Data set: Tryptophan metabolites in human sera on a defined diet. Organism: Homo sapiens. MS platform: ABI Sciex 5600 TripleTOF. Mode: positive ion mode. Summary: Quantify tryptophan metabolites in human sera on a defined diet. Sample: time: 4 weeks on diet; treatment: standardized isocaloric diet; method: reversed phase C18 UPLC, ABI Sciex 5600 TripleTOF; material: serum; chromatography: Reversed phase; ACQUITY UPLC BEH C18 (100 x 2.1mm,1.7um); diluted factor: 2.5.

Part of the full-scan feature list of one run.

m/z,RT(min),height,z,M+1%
234.118,1.77,3.4e2,-,-
372.146,1.77,3.2e2,-,-
385.353,1.77,2.6e2,-,-
392.334,1.77,2.2e2,-,-
231.201,1.77,2.1e2,-,-
132.077,1.77,2.0e2,-,-
270.308,1.77,2.0e2,-,-
143.048,1.77,1.9e2,-,-
126.067,1.77,1.8e2,-,-
369.360,1.77,1.8e2,-,-
158.133,1.77,1.8e2,-,-
223.089,1.77,1.7e2,-,-
200.094,1.77,1.6e2,-,-
173.095,1.77,1.6e2,-,-
367.344,1.77,1.5e2,-,-
203.993,1.77,1.4e2,-,-
188.072,1.77,1.4e2,-,-
108.053,1.77,1.4e2,-,-
139.088,1.77,1.4e2,-,-
90.062,1.77,1.4e2,-,-
381.324,1.77,1.2e2,-,-
195.137,1.77,1.2e2,-,-
188.112,1.77,1.2e2,-,-
141.177,1.77,1.1e2,-,-
355.151,1.77,1.1e2,-,-
127.160,1.77,1.1e2,-,-
95.057,1.77,1.1e2,-,-
174.097,1.77,9.8e1,-,-
104.079,1.77,9.1e1,-,-
327.118,1.77,8.5e1,-,-
199.057,1.77,8.3e1,-,-
167.121,1.77,8.1e1,-,-
135.092,1.77,7.7e1,-,-
170.133,1.77,7.6e1,-,-
173.978,1.77,7.2e1,-,-
83.067,1.77,7.1e1,-,-
128.119,1.77,6.2e1,-,-
229.093,1.77,5.9e1,-,-
127.085,1.77,5.7e1,-,-
223.159,1.77,5.3e1,-,-
193.181,1.77,3.8e1,-,-
129.081,1.80,7.1e2,-,-
59.052,1.80,2.5e2,-,-
70.070,1.80,5.0e1,-,-
100.084,1.84,5.3e2,-,-
205.108,1.84,2.8e2,-,-
313.180,1.84,2.1e2,-,-
368.351,1.84,1.5e2,-,-
279.194,1.84,1.4e2,-,-
175.128,1.84,1.2e2,-,-
176.946,1.84,1.0e2,-,-
103.047,1.84,9.8e1,-,-
122.107,1.84,9.6e1,-,-
107.094,1.84,7.9e1,-,-
169.139,1.84,7.2e1,-,-
109.912,1.84,6.9e1,-,-
181.139,1.84,6.5e1,-,-
192.054,1.88,2.7e2,-,-
219.201,1.88,2.7e2,-,-
110.069,1.88,2.1e2,-,-
145.063,1.88,1.9e2,-,-
146.041,1.88,1.6e2,-,-
219.127,1.88,1.4e2,-,-
165.108,1.88,6.2e1,-,-
200.112,1.88,5.6e1,-,-
225.283,1.92,7.0e2,-,-
136.074,1.92,4.0e2,-,-
465.503,1.92,3.7e2,-,-
341.135,1.92,3.6e2,-,-
149.106,1.92,3.5e2,-,-
140.106,1.92,3.1e2,-,-
241.280,1.92,3.0e2,-,-
220.137,1.92,2.8e2,-,-
135.939,1.92,2.4e2,-,-
355.113,1.92,2.3e2,-,-
130.097,1.92,2.0e2,-,-
383.339,1.92,1.9e2,-,-
142.099,1.92,1.6e2,-,-
253.208,1.92,1.5e2,-,-
356.113,1.92,1.4e2,-,-
143.096,1.92,1.4e2,-,-
271.294,1.92,1.2e2,-,-
155.194,1.92,1.2e2,-,-
88.082,1.92,1.1e2,-,-
116.116,1.92,1.1e2,-,-
148.112,1.92,1.0e2,-,-
85.108,1.92,9.0e1,-,-
196.114,1.92,8.7e1,-,-
133.040,1.92,8.7e1,-,-
168.119,1.92,8.4e1,-,-
137.936,1.92,7.7e1,-,-
200.151,1.92,7.3e1,-,-
172.150,1.92,7.3e1,-,-
113.069,1.92,7.3e1,-,-
83.056,1.92,6.8e1,-,-
251.210,1.92,6.6e1,-,-
142.135,1.92,6.2e1,-,-
182.135,1.92,4.8e1,-,-
160.079,1.92,4.6e1,-,-
150.090,1.92,3.8e1,-,-
371.146,1.96,5.9e2,-,-
148.947,1.96,5.6e2,-,-
367.195,1.96,4.6e2,-,-
302.194,1.96,2.4e2,-,-
220.205,1.96,2.3e2,-,-
123.066,1.96,2.1e2,-,-
150.945,1.96,2.1e2,-,-
221.179,1.96,1.5e2,-,-
115.097,1.96,1.2e2,-,-
100.047,1.96,6.8e1,-,-
134.083,1.96,6.0e1,-,-
166.066,1.96,5.1e1,-,-
137.145,1.96,4.7e1,-,-
167.073,2.00,2.5e2,-,-
239.117,2.00,1.7e2,-,-
201.979,2.00,1.7e2,-,-
113.142,2.00,1.5e2,-,-
371.362,2.00,1.3e2,-,-
152.087,2.00,1.3e2,-,-
199.191,2.00,1.1e2,-,-
213.148,2.00,1.0e2,-,-
130.085,2.00,9.5e1,-,-
125.071,2.00,8.2e1,-,-
297.115,2.00,7.2e1,-,-
218.131,2.00,6.9e1,-,-
111.126,2.00,5.7e1,-,-
285.856,2.00,5.0e1,-,-
166.915,2.00,4.7e1,-,-
162.074,2.03,4.9e2,-,-
131.942,2.03,3.4e2,-,-
60.048,2.03,1.9e2,-,-
147.058,2.03,4.5e1,-,-
69.038,2.03,3.7e1,-,-
76.045,2.03,3.4e1,-,-
149.038,2.07,5.7e2,-,-
353.360,2.07,5.6e2,1,16
133.941,2.07,5.0e2,-,-
94.073,2.07,4.8e2,-,-
391.333,2.07,4.8e2,-,-
146.074,2.07,4.6e2,-,-
219.198,2.07,4.4e2,-,-
145.047,2.07,4.3e2,-,-
98.992,2.07,4.2e2,-,-
351.345,2.07,3.8e2,-,-
277.251,2.07,3.7e2,-,-
158.036,2.07,3.3e2,-,-
384.347,2.07,3.2e2,-,-
86.104,2.07,2.9e2,-,-
80.055,2.07,2.9e2,-,-
279.126,2.07,2.8e2,-,-
373.145,2.07,2.8e2,-,-
217.130,2.07,2.4e2,-,-
107.915,2.07,2.3e2,-,-
226.287,2.07,2.3e2,-,-
180.121,2.07,2.3e2,-,-
112.084,2.07,2.2e2,-,-
186.127,2.07,2.2e2,-,-
249.216,2.07,2.2e2,-,-
221.214,2.07,2.1e2,-,-
159.128,2.07,2.0e2,-,-
193.142,2.07,2.0e2,-,-
369.396,2.07,2.0e2,-,-
85.035,2.07,2.0e2,-,-
150.067,2.07,2.0e2,-,-
181.113,2.07,1.9e2,-,-
283.859,2.07,1.9e2,-,-
235.194,2.07,1.8e2,-,-
114.101,2.07,1.8e2,-,-
293.892,2.07,1.8e2,-,-
115.061,2.07,1.7e2,-,-
175.132,2.07,1.7e2,-,-
111.053,2.07,1.7e2,-,-
164.088,2.07,1.6e2,-,-
142.064,2.07,1.5e2,-,-
110.972,2.07,1.5e2,-,-
139.054,2.07,1.5e2,-,-
121.111,2.07,1.5e2,-,-
153.141,2.07,1.5e2,-,-
109.110,2.07,1.4e2,-,-
95.093,2.07,1.4e2,-,-
153.105,2.07,1.4e2,-,-
174.072,2.07,1.4e2,-,-
141.083,2.07,1.3e2,-,-
118.076,2.07,1.3e2,-,-
202.132,2.07,1.3e2,-,-
124.050,2.07,1.3e2,-,-
110.019,2.07,1.2e2,-,-
126.032,2.07,1.2e2,-,-
170.097,2.07,1.2e2,-,-
163.128,2.07,1.1e2,-,-
158.169,2.07,1.1e2,-,-
128.044,2.07,1.1e2,-,-
239.263,2.07,1.0e2,-,-
226.935,2.07,9.7e1,-,-
140.085,2.07,9.5e1,-,-
167.049,2.07,9.3e1,-,-
203.163,2.07,9.2e1,-,-
357.109,2.07,9.1e1,-,-
159.060,2.07,8.1e1,-,-
156.117,2.07,8.0e1,-,-
97.108,2.07,7.9e1,-,-
144.973,2.07,7.8e1,-,-
90.910,2.07,6.9e1,-,-
123.092,2.07,5.4e1,-,-
121.039,2.07,5.3e1,-,-
144.080,2.11,5.1e2,-,-
173.096,2.11,3.6e2,-,-
160.112,2.11,1.7e2,-,-
100.965,2.11,1.3e2,-,-
185.112,2.11,1.2e2,-,-
128.982,2.11,1.1e2,-,-
211.128,2.11,8.9e1,-,-
102.100,2.11,8.8e1,-,-
230.127,2.11,7.1e1,-,-
189.979,2.11,6.8e1,-,-
169.079,2.11,5.1e1,-,-
147.041,2.11,4.2e1,-,-
201.100,2.11,3.6e1,-,-
109.074,2.11,3.4e1,-,-
71.054,2.11,3.3e1,-,-
111.970,2.15,4.5e1,-,-
203.992,2.19,2.4e2,-,-
155.017,2.19,1.9e2,-,-
189.026,2.19,1.7e2,-,-
186.131,2.19,5.4e1,-,-
107.058,2.23,6.8e2,-,-
258.148,2.23,3.0e2,-,-
79.060,2.23,2.8e2,-,-
77.044,2.23,2.6e2,-,-
91.061,2.23,2.1e2,-,-
169.109,2.23,1.2e2,-,-
105.078,2.23,1.1e2,-,-
119.719,2.26,4.3e2,-,-
188.087,2.26,4.2e2,-,-
148.090,2.26,2.1e2,-,-
93.077,2.26,1.4e2,-,-
198.101,2.26,8.1e1,-,-
183.129,2.30,1.2e2,-,-
218.011,2.34,2.3e2,-,-
141.068,2.34,1.4e2,-,-
250.064,2.34,1.3e2,-,-
224.093,2.34,8.7e1,-,-
184.115,2.34,7.8e1,-,-
150.036,2.34,6.2e1,-,-
162.126,2.34,5.7e1,-,-
171.165,2.34,5.5e1,-,-
180.083,2.34,4.4e1,-,-
247.156,2.38,5.3e2,-,-
262.148,2.38,5.1e2,-,-
101.068,2.38,2.4e2,-,-
237.113,2.38,1.7e2,-,-
211.080,2.38,1.3e2,-,-
211.167,2.38,6.8e1,-,-
188.111,2.38,5.8e1,-,-
218.892,2.38,5.6e1,-,-
182.135,2.38,4.3e1,-,-
243.111,2.42,4.2e2,-,-
197.146,2.42,9.4e1,-,-
111.090,2.42,8.1e1,-,-
189.096,2.42,6.0e1,-,-
245.881,2.42,4.2e1,-,-
103.966,2.46,6.0e1,-,-
68.998,2.46,5.6e1,-,-
146.096,2.46,3.5e1,-,-
195.933,2.49,5.2e2,-,-
143.972,2.49,4.2e2,-,-
97.974,2.49,3.6e2,-,-
208.967,2.49,3.6e2,-,-
156.981,2.49,2.9e2,-,-
205.108,2.49,2.5e2,-,-
199.130,2.49,2.4e2,-,-
221.178,2.49,2.1e2,-,-
159.980,2.49,2.0e2,-,-
126.066,2.49,2.0e2,-,-
130.062,2.49,1.9e2,-,-
215.040,2.49,1.7e2,-,-
125.072,2.49,1.5e2,-,-
165.084,2.49,1.5e2,-,-
131.942,2.49,1.4e2,-,-
172.115,2.49,1.4e2,-,-
156.117,2.49,1.3e2,-,-
201.976,2.49,1.2e2,-,-
223.929,2.49,1.2e2,-,-
241.912,2.49,1.2e2,-,-
153.070,2.49,1.2e2,-,-
217.882,2.49,1.1e2,-,-
132.077,2.49,1.1e2,-,-
203.166,2.49,9.4e1,-,-
146.947,2.49,8.4e1,-,-
231.108,2.49,8.4e1,-,-
100.940,2.49,8.1e1,-,-
193.938,2.49,7.6e1,-,-
253.146,2.49,7.0e1,-,-
111.066,2.49,6.2e1,-,-
153.108,2.49,5.4e1,-,-
128.045,2.49,5.0e1,-,-
188.074,2.49,4.3e1,-,-
213.944,2.49,4.3e1,-,-
55.011,2.53,2.3e2,-,-
64.002,2.53,1.8e2,-,-
73.949,2.53,1.7e2,-,-
142.978,2.53,1.0e2,-,-
75.049,2.53,7.8e1,-,-
172.997,2.53,7.3e1,-,-
160.981,2.53,6.0e1,-,-
118.949,2.53,5.5e1,-,-
69.038,2.53,5.3e1,-,-
272.167,2.57,7.7e2,-,-
145.969,2.57,1.8e2,-,-
101.950,2.57,1.3e2,-,-
87.051,2.57,7.6e1,-,-
61.043,2.61,3.8e2,-,-
98.068,2.61,2.5e2,-,-
211.130,2.61,2.1e2,-,-
70.070,2.61,1.2e2,-,-
258.914,2.61,1.0e2,-,-
81.039,2.61,4.4e1,-,-
99.957,2.61,4.0e1,-,-
123.065,2.65,7.6e2,-,-
113.974,2.65,7.3e2,-,-
217.129,2.65,6.8e2,1,11
185.100,2.65,6.6e2,-,-
155.098,2.65,5.8e2,-,-
141.972,2.65,5.7e2,-,-
225.282,2.65,5.6e2,-,-
114.981,2.65,5.6e2,-,-
149.107,2.65,5.2e2,-,-
194.138,2.65,5.2e2,-,-
128.983,2.65,5.0e2,-,-
372.151,2.65,5.0e2,-,-
371.147,2.65,5.0e2,-,-
149.037,2.65,5.0e2,-,-
80.056,2.65,5.0e2,-,-
186.975,2.65,4.3e2,1,13
219.197,2.65,4.1e2,-,-
220.135,2.65,3.8e2,-,-
190.952,2.65,3.8e2,-,-
236.966,2.65,3.7e2,-,-
231.201,2.65,3.4e2,-,-
147.128,2.65,3.4e2,-,-
128.083,2.65,3.3e2,-,-
141.002,2.65,3.3e2,-,-
111.054,2.65,3.1e2,-,-
195.141,2.65,3.1e2,-,-
166.064,2.65,2.9e2,-,-
100.120,2.65,2.8e2,-,-
115.096,2.65,2.8e2,-,-
69.049,2.65,2.8e2,-,-
277.251,2.65,2.6e2,-,-
313.180,2.65,2.6e2,-,-
175.136,2.65,2.4e2,-,-
215.995,2.65,2.4e2,-,-
249.216,2.65,2.3e2,-,-
178.101,2.65,2.2e2,-,-
96.053,2.65,2.2e2,-,-
114.101,2.65,2.2e2,-,-
202.973,2.65,2.1e2,-,-
87.949,2.65,2.1e2,-,-
341.134,2.65,2.0e2,-,-
107.959,2.65,1.9e2,-,-
143.949,2.65,1.8e2,-,-
110.018,2.65,1.7e2,-,-
135.958,2.65,1.7e2,-,-
135.131,2.65,1.7e2,-,-
121.075,2.65,1.6e2,-,-
108.053,2.65,1.5e2,-,-
171.097,2.65,1.5e2,-,-
138.068,2.65,1.3e2,-,-
135.056,2.65,1.3e2,-,-
132.113,2.65,1.3e2,-,-
125.996,2.65,1.2e2,-,-
235.129,2.65,1.1e2,-,-
74.065,2.65,9.5e1,-,-
135.006,2.65,8.6e1,-,-
167.088,2.69,3.8e2,-,-
372.147,2.69,2.2e2,-,-
274.046,2.69,2.0e2,-,-
182.099,2.69,1.8e2,-,-
175.994,2.69,1.7e2,-,-
200.093,2.69,1.5e2,-,-
275.921,2.69,1.5e2,-,-
383.339,2.69,1.3e2,-,-
181.117,2.69,1.3e2,-,-
244.113,2.69,1.2e2,-,-
180.083,2.69,1.1e2,-,-
278.255,2.69,1.0e2,-,-
197.108,2.69,8.3e1,-,-
154.982,2.69,7.2e1,-,-
161.113,2.69,6.2e1,-,-
262.006,2.69,6.1e1,-,-
121.039,2.69,5.4e1,-,-
104.017,2.69,5.4e1,-,-
173.978,2.69,4.5e1,-,-
169.114,2.72,8.0e2,-,-
126.978,2.72,2.3e2,-,-
234.009,2.72,1.0e2,-,-
369.358,2.72,6.6e1,-,-
239.116,2.76,1.8e2,-,-
225.984,2.76,1.1e2,-,-
176.110,2.76,1.0e2,-,-
